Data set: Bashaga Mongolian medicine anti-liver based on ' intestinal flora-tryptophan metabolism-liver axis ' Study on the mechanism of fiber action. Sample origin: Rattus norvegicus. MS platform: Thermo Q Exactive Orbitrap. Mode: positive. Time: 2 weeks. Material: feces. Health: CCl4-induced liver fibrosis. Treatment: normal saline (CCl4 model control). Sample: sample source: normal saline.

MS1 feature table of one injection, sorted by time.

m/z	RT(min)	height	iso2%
429.3201	10.28	6.5e5	-
111.0167	10.28	3.4e5	-
117.9599	10.28	3.0e5	-
545.8869	10.28	3.0e5	-
109.5221	10.31	1.9e6	-
481.2932	10.31	1.0e6	-
153.9936	10.31	8.1e5	-
287.2371	10.31	3.5e5	-
203.0218	10.31	3.3e5	-
647.4848	10.31	3.1e5	-
110.0161	10.31	1.6e5	-
224.9882	10.31	1.4e5	-
209.0131	10.35	1.7e6	-
112.5201	10.35	1.7e6	-
140.9958	10.35	9.2e5	-
189.1641	10.35	8.8e5	-
114.0170	10.35	8.6e5	-
115.9645	10.35	7.8e5	-
523.3724	10.35	5.9e5	-
587.4263	10.35	5.9e5	-
501.3583	10.35	5.6e5	-
133.0333	10.35	5.3e5	-
182.0180	10.35	4.5e5	-
503.8364	10.35	3.8e5	-
108.0234	10.35	3.8e5	-
182.0225	10.35	3.7e5	-
433.3682	10.35	3.6e5	-
354.9321	10.35	3.4e5	-
248.1496	10.35	2.8e5	-
120.5276	10.35	2.5e5	-
204.0207	10.35	1.6e5	-
143.9811	10.38	1.8e6	-
111.5194	10.38	1.5e6	-
165.9831	10.38	1.3e6	-
132.0354	10.38	1.3e6	-
100.5105	10.38	1.2e6	-
455.3502	10.38	1.2e6	-
565.4112	10.38	1.1e6	-
495.3451	10.38	1.1e6	-
112.5184	10.38	1.0e6	-
128.9510	10.38	7.9e5	-
178.9910	10.38	7.2e5	-
142.9838	10.38	5.9e5	-
140.9856	10.38	5.7e5	-
165.9910	10.38	5.5e5	-
155.9908	10.38	5.2e5	-
525.8498	10.38	4.2e5	-
113.5188	10.38	3.9e5	-
111.0245	10.38	3.4e5	-
188.9789	10.38	3.3e5	-
243.0026	10.38	3.3e5	-
193.1590	10.38	3.2e5	-
112.9672	10.38	3.0e5	-
171.9932	10.38	2.9e5	-
211.0106	10.38	2.9e5	-
143.9591	10.38	2.9e5	-
160.9839	10.38	2.6e5	-
134.5301	10.38	2.0e5	-
166.9833	10.38	1.8e5	-
174.1279	10.38	1.8e5	-
223.9886	10.42	1.8e6	-
455.3152	10.42	1.7e6	-
543.3981	10.42	1.5e6	-
735.5035	10.42	6.0e5	-
221.0122	10.42	5.7e5	-
201.2355	10.42	5.2e5	-
519.3661	10.42	4.1e5	-
111.9688	10.42	4.0e5	-
180.0221	10.42	3.8e5	-
406.3298	10.42	3.5e5	-
100.9571	10.42	2.9e5	-
374.7267	10.42	2.8e5	-
734.5050	10.42	2.8e5	-
647.4518	10.42	2.1e5	-
155.9875	10.42	1.9e5	-
263.2371	10.45	1.8e6	-
247.2421	10.45	1.7e6	-
661.4651	10.45	1.1e6	-
613.4445	10.45	8.2e5	-
281.2477	10.45	7.6e5	-
268.6536	10.45	6.5e5	-
631.4548	10.45	6.1e5	-
383.3311	10.45	5.7e5	-
691.4769	10.45	5.5e5	-
371.2407	10.45	5.2e5	-
629.4386	10.45	4.9e5	-
940.6562	10.45	4.2e5	-
690.4780	10.45	4.1e5	-
573.4515	10.45	3.9e5	-
181.9884	10.45	3.8e5	-
345.2041	10.45	3.7e5	-
589.4086	10.45	3.6e5	-
228.2325	10.45	3.0e5	-
662.4098	10.45	2.7e5	-
195.0093	10.45	2.6e5	-
505.3893	10.45	2.6e5	-
519.3298	10.45	2.5e5	-
627.4227	10.45	2.5e5	-
487.3404	10.45	2.3e5	-
507.2322	10.45	2.2e5	-
